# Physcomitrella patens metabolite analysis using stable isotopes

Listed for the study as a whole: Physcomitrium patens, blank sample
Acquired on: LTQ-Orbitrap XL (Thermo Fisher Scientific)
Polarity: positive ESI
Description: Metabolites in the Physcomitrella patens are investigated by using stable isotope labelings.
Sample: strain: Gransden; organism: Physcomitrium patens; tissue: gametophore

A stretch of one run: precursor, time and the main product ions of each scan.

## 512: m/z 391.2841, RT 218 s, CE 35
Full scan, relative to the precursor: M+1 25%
strong (>30%): 149.0305 278.9081
medium (5-30%): 166.9865 259.8329
weak (<5%): 150.1182 279.9059 371.8669 373.1055

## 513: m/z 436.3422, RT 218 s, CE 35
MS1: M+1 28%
strong (>30%): 391.1343
medium (5-30%): 390.3377

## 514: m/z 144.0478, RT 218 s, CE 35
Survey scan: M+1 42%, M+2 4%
strong (>30%): 125.9889
medium (5-30%): 84.9462 97.9467 99.9732 102.1254 103.0546 113.0203 116.0791
weak (<5%): 99.0269 114.0516 115.0365 126.9803

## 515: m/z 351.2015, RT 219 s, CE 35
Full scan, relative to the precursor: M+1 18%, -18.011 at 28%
strong (>30%): 333.0899
medium (5-30%): 129.1552 147.1462 187.2288 204.9269 296.8614 305.1828 309.9235 315.1818 330.7474
weak (<5%): 144.1917 145.1198 149.0063 156.1905 216.9219 257.1801 259.2284 265.1193 277.3151 291.8290 293.6905 333.9897

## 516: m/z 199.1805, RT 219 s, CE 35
strong (>30%): 99.9840 158.0254 181.1967
medium (5-30%): 101.0544 117.1173 153.0894 156.9511 163.1883 171.0232 184.0058
weak (<5%): 72.0958 111.0874 121.1005 125.0853 127.0008 137.1208 139.0988 141.0673 142.9696 187.1572

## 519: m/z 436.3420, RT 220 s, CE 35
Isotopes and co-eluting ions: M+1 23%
strong (>30%): 390.9210

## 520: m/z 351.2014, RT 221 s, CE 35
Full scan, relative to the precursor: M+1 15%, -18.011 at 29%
strong (>30%): 332.3210 333.0068
medium (5-30%): 147.0785 187.1696 189.1245 205.0696 305.1080 315.2373 322.9942 334.2122
weak (<5%): 122.8971 159.0312 221.1468 252.1839 253.2529 257.2719 259.2095 277.3408 291.1065 297.3085 329.0736 340.1363

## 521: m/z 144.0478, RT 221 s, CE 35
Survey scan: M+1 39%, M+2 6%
strong (>30%): 126.0287
medium (5-30%): 83.9744 84.9778 98.0837 99.0625 99.9425 113.9766 116.0892
weak (<5%): 103.1319 113.1319

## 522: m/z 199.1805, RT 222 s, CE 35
strong (>30%): 74.0546 100.1145 157.9832 181.0329
medium (5-30%): 117.1580 153.1366 157.1440 171.0508
weak (<5%): 72.0221 109.0195 121.1460 123.0143 143.1857 154.9444 179.1886 182.1453 190.1244

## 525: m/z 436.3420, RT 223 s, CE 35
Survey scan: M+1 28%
strong (>30%): 391.0967
medium (5-30%): 390.3701
weak (<5%): 417.9032

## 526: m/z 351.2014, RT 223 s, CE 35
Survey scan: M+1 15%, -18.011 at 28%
strong (>30%): 333.0446
medium (5-30%): 147.0621 205.0648 263.1597 292.7894 305.1135 310.3556 315.1335 336.3718 341.9273
weak (<5%): 143.0746 144.8789 159.1385 187.0069 213.0735 217.0945 239.1541 277.1422 290.7693 308.1072 327.3511 334.0645

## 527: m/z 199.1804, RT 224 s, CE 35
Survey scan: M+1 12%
strong (>30%): 74.0240 100.0611 158.0959 181.1098
medium (5-30%): 153.1560 163.1821 171.1850
weak (<5%): 72.0211 120.9324 127.0325 139.1278 155.0954

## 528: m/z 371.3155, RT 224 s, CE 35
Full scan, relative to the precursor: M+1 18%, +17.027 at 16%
strong (>30%): 129.0712 147.0298 240.8390 259.1190 355.1178
medium (5-30%): 111.1304 352.9517
weak (<5%): 257.7269 291.0848 310.8453 313.2907 325.0848 326.7924 328.1841 329.9089 334.8149

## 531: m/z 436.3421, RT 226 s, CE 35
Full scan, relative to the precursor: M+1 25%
strong (>30%): 391.1324
medium (5-30%): 390.4111
weak (<5%): 394.9258 417.9274

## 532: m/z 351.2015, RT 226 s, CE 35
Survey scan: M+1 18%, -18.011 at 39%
strong (>30%): 332.8586
medium (5-30%): 147.0131 187.0923 205.0448 305.3439 314.7993 333.8755
weak (<5%): 146.0013 229.2232 257.0552 273.0369 277.0374 291.0138 308.0133 309.2122 331.3888

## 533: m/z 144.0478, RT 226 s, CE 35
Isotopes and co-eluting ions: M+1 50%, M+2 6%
strong (>30%): 98.0618 99.9311 125.9956
medium (5-30%): 84.9059 87.9315 102.0420 102.9720 113.9918 116.1351 126.9821
weak (<5%): 70.9068 97.0297 109.1242

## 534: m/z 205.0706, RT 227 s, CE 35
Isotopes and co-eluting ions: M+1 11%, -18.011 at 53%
strong (>30%): 187.0107
medium (5-30%): 97.0407 108.9956 126.9693 132.8734 135.0849 145.0540 149.0868 158.8941 161.1569 163.1097 164.0804 169.1294 176.9950 182.0053 188.0875 189.9566
weak (<5%): 80.9274 85.0036 87.1128 121.1417 179.1308

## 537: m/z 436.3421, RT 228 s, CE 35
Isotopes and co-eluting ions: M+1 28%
strong (>30%): 391.0366
weak (<5%): 417.8529

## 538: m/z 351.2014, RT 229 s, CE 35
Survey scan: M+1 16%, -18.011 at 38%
strong (>30%): 333.1016
medium (5-30%): 144.9965 147.0876 169.0502 187.0291 204.8912 209.0606 260.9873 262.9937 296.6896 305.3817 307.1729 309.8177 315.0477 328.1229
weak (<5%): 101.0982 157.0197 167.1967 196.0926 277.1523 288.1504 313.0287

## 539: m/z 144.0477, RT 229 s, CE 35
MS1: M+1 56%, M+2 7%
strong (>30%): 84.9958 98.1282 100.0292 126.0589
medium (5-30%): 102.0369 102.9304 113.0204 114.0633 116.0827
weak (<5%): 68.0597 97.1128 127.0342

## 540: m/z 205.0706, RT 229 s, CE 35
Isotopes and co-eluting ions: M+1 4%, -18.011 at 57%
strong (>30%): 159.0729 177.0296 187.0623
medium (5-30%): 87.0918 97.0181 109.0598 115.0684 127.0684 132.9192 145.1088 149.1610 160.8966 162.9658 164.0501 169.0015 181.8605 188.0436 190.0116
weak (<5%): 121.1637 135.0036 139.0975 193.7807

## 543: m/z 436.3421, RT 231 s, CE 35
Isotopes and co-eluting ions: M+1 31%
strong (>30%): 391.0581

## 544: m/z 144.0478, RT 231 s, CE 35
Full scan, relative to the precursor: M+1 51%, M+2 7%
strong (>30%): 126.1001
medium (5-30%): 84.9360 97.9832 99.9082 103.0250 114.0919 116.0834 127.0950
weak (<5%): 74.0249 112.9903 114.9912

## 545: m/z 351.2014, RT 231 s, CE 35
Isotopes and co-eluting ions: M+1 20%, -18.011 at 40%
strong (>30%): 333.0250
medium (5-30%): 147.1070 187.0060 205.1182 293.1861 304.9604 314.8690 322.9023 330.8119 336.2454
weak (<5%): 145.0465 258.2857 291.0815 291.7414 310.7668 333.9677 342.0226 345.1201

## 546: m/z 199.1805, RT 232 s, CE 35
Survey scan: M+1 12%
strong (>30%): 74.0603 99.9970 158.0063 181.0604
medium (5-30%): 111.0643 117.1117 153.1090 171.1076
weak (<5%): 72.0245 121.1329 127.1052 143.0826 154.8886 177.9985 182.1194 199.1842

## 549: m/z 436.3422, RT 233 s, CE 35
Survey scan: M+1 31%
strong (>30%): 390.8994

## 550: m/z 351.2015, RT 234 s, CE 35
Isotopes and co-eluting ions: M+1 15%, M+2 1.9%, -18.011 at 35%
strong (>30%): 204.8865 332.9224
medium (5-30%): 129.0749 146.9159 187.0997 277.2219 297.1377 304.9275 310.0610 315.1389 333.7594
weak (<5%): 101.0357 145.1060 310.8217 315.7543 318.9582 342.8566

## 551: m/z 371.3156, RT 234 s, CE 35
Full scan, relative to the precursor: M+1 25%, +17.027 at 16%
strong (>30%): 129.0688 147.1043 240.8329 259.0292 355.1120
medium (5-30%): 111.0400 352.9131
weak (<5%): 307.7420 325.0662 334.9150

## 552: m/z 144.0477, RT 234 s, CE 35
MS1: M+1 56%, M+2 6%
strong (>30%): 100.0222 126.0968
medium (5-30%): 84.9908 88.1152 97.9670 102.0971 103.0800 113.9701 127.0669
weak (<5%): 113.0632 118.0117 120.8872 124.0285

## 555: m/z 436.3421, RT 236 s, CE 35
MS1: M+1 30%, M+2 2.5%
strong (>30%): 391.1800
weak (<5%): 417.8301

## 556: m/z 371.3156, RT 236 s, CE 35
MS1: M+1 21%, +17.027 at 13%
strong (>30%): 129.0706 146.9926 258.9899 355.0235
medium (5-30%): 111.0435 240.1003 241.0352 329.7787
weak (<5%): 273.0509 281.2402 311.1589 325.1376 326.2066 330.9235 340.1108 353.0846 353.9181

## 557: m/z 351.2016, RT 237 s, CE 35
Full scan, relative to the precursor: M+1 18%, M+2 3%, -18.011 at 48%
strong (>30%): 332.9590
medium (5-30%): 187.1470 205.1531 292.9673 309.6625 315.0612 323.2288 334.2546
weak (<5%): 145.0517 265.2570 291.0576 303.1819 306.2843 310.8996 336.8321

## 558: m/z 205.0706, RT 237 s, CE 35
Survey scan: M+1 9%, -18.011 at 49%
strong (>30%): 187.0435
medium (5-30%): 87.0457 97.0398 109.0380 127.0980 133.0457 135.0614 145.0135 149.0636 159.0244 161.0550 162.9872 164.0664 177.0845 188.1675 190.0054
weak (<5%): 121.0846 139.0463 169.1387 180.8659 182.0240

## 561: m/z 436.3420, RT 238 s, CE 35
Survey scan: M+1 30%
strong (>30%): 391.0414
weak (<5%): 389.8122

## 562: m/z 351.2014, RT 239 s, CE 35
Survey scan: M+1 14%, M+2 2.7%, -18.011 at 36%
strong (>30%): 146.8925 333.1939
medium (5-30%): 126.9731 169.1056 187.1388 204.9612 254.1865 259.1054 291.2237 305.1361 306.7747 309.8390 310.9919 315.1222 335.1904
weak (<5%): 143.8846 257.2284 275.0851 277.1840 288.1478 293.1031 321.8190

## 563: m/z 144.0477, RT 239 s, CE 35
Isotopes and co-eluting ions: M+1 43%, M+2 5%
strong (>30%): 100.0099 126.0709
medium (5-30%): 85.0544 98.0548 102.0827 114.0583 116.1343
weak (<5%): 97.0481 100.9106 103.0112 115.0338 127.0209

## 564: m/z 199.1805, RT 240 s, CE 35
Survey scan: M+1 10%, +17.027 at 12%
strong (>30%): 74.0713 100.1190 157.9960 181.0708
medium (5-30%): 153.1451 157.0322 171.1926
weak (<5%): 71.9990 126.9305 137.1472 141.1132 143.0464 155.1180 182.0364 184.1982

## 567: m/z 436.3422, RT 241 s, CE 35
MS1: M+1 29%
strong (>30%): 390.9839

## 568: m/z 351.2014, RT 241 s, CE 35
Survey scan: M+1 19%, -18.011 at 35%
strong (>30%): 333.0277
medium (5-30%): 147.0268 186.9269 205.1058 314.9196 323.0049 332.2576
weak (<5%): 245.1582 251.2291 260.7515 277.1881 290.9893 305.0520 306.9875 307.7112 326.8177 334.1800 337.1273 342.7147

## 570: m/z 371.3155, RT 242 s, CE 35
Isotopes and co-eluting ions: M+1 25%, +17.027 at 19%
strong (>30%): 129.1400 146.9116 240.8281 259.0202 355.1434
medium (5-30%): 111.0757 352.8203 353.6904
weak (<5%): 307.0761 311.2533 324.9863 329.3172 330.1042 334.8927 350.7379

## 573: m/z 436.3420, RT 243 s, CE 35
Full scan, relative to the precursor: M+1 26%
strong (>30%): 391.1057

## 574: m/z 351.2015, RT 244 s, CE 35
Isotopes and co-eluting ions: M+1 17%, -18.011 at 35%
strong (>30%): 333.0760
medium (5-30%): 147.0879 187.2060 204.9183 277.2795 290.8782 304.9935 314.9979 332.4116
weak (<5%): 145.8983 293.1608 306.2946 307.7521 309.0550 309.8408 312.7271 322.2291 330.0617 331.4128

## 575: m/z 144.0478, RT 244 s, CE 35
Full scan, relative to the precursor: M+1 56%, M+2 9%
strong (>30%): 126.0210
medium (5-30%): 84.9909 88.0441 98.0894 100.0607 103.0661 113.1287 115.9736
weak (<5%): 86.1048 102.1289 108.1093 115.0647 127.0273 130.1190 135.1615

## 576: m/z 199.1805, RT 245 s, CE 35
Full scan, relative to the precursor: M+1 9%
strong (>30%): 158.1236 181.0588
medium (5-30%): 72.0115 111.0002 117.0880 126.9536 139.1496 153.1294 171.0993
weak (<5%): 107.1296 137.1338 143.0664 155.1569 156.0870 158.9940 161.0430 175.8192 177.9216 178.7844 182.0760 184.0049

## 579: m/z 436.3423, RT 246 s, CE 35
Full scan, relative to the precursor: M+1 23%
strong (>30%): 391.0343
weak (<5%): 389.7435 419.0217

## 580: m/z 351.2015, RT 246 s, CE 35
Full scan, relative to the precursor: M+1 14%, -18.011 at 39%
strong (>30%): 147.1110 205.1508 332.3873 333.2038
medium (5-30%): 129.0775 145.1825 186.9841 295.0483 305.0667 309.9544 314.8044 327.7137
weak (<5%): 100.9301 146.1296 181.1749 230.2169 247.2694 281.0718 293.1532 307.1733 310.7844 311.8171

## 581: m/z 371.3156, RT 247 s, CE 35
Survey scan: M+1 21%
strong (>30%): 129.0300 146.9408 240.8632 259.0286 355.0861
medium (5-30%): 111.0393 240.2450 258.3069 329.9157 334.7698 353.0467
weak (<5%): 272.7919 311.2041 312.2537 314.7671 325.1747 325.9312 348.7520

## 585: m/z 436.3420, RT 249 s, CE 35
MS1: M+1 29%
strong (>30%): 390.9811
weak (<5%): 278.9627 417.6985

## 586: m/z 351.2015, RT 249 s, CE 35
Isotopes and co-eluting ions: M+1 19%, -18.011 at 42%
strong (>30%): 333.0757
medium (5-30%): 129.1257 146.9642 205.0834 238.9542 310.8448 315.0695 332.2425 335.9606
weak (<5%): 110.9243 127.0803 187.0231 246.9788 253.0169 275.1285 277.1736 293.1298 308.1720 309.2630 310.0434 328.3260 333.8982

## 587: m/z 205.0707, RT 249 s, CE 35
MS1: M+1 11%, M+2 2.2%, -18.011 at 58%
strong (>30%): 187.0537
medium (5-30%): 97.0894 127.0514 145.0518 149.0513 159.1444 163.0334 164.0181 169.0264 177.1466 182.0876 188.0802 190.0235
weak (<5%): 85.1016 87.0394 133.0235 135.0724 139.0404 161.1406

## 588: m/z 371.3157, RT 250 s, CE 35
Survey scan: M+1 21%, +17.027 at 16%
strong (>30%): 129.0324 147.0188 240.9980 258.9189 355.1622
medium (5-30%): 111.1074 240.0479
weak (<5%): 325.0117 329.7863 335.1094 353.2013 362.3755

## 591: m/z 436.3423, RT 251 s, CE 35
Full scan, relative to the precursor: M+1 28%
strong (>30%): 391.0558
medium (5-30%): 390.4375
weak (<5%): 279.0442 418.9624

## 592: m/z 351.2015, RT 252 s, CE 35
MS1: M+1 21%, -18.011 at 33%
strong (>30%): 146.8875 205.1927 315.0704 333.3151
medium (5-30%): 128.8605 136.9248 144.9377 187.2116 207.1591 211.1604 216.1475 219.9327 231.1991 232.7670 277.2030 292.7982 309.0595 310.0170 312.8547 323.3069 341.2872 342.7440

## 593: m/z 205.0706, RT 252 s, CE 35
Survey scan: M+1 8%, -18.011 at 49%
strong (>30%): 187.0486
medium (5-30%): 87.0622 109.0014 126.9475 135.1747 138.9188 145.0291 149.1808 158.9629 161.0795 163.0726 164.0687 168.8750 177.0979 182.0041 188.0196 189.8980
weak (<5%): 80.9502 97.0567 133.0605 162.1357 179.1188

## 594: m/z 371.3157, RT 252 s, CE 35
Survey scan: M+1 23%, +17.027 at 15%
strong (>30%): 129.0826 147.0621 240.8657 258.9801 355.1141
medium (5-30%): 111.1237 240.2523 258.2961 352.8040
weak (<5%): 235.0723 311.1880 317.0053 325.0249 326.0881 329.2546 330.0087 333.1528

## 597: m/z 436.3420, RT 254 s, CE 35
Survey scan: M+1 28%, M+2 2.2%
strong (>30%): 391.0529

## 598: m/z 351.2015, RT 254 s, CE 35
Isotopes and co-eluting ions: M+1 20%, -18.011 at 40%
strong (>30%): 332.9994
medium (5-30%): 129.1543 143.9806 147.1914 175.0560 186.9323 205.0537 279.0640 306.2652 310.1586 315.0742 333.9688
weak (<5%): 145.1676 193.2014 223.1701 229.0805 252.3129 261.1472 319.1838 328.7004 335.9190

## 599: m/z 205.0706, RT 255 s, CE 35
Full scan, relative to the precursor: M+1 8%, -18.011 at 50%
strong (>30%): 187.0886
medium (5-30%): 87.1072 96.9591 126.9550 132.9712 135.1537 145.0038 149.0124 159.0994 161.1205 163.0860 164.0516 169.0656 177.0823 182.0721 190.0513
weak (<5%): 80.9817 99.1257 121.0377 139.0938 179.0400 188.0823

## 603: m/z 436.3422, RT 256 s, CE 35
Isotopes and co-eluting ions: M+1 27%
strong (>30%): 390.9759

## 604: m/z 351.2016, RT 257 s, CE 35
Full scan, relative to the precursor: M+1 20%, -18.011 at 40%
strong (>30%): 332.9699
medium (5-30%): 147.0159 187.0931 205.0610 291.2839 310.1396 315.3653 323.0982
weak (<5%): 157.1138 276.9513 279.2489 305.0610 309.0958 314.0232 314.6952 318.1785 334.0364 336.2716 341.9106

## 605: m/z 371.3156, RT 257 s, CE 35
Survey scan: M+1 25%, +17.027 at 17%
strong (>30%): 129.0591 147.0570 240.9798 258.9639 355.1353
medium (5-30%): 111.1528 324.9430 329.9336 352.9099
weak (<5%): 240.2504 311.2197 327.6560 348.1620 349.8146 353.7652

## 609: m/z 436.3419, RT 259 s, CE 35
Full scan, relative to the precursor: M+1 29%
strong (>30%): 391.1133
medium (5-30%): 390.4221
weak (<5%): 279.0973 417.9272

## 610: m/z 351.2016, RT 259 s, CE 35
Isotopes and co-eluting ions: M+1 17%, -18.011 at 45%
strong (>30%): 332.9687
medium (5-30%): 123.1406 147.0627 187.1055 205.0372 255.1873 305.1764 306.8172 309.7606 315.1189 336.2390
weak (<5%): 128.8870 133.0647 144.9731 145.9863 156.2040 291.2570 292.7764 294.9552 331.9128 334.0524 334.8447
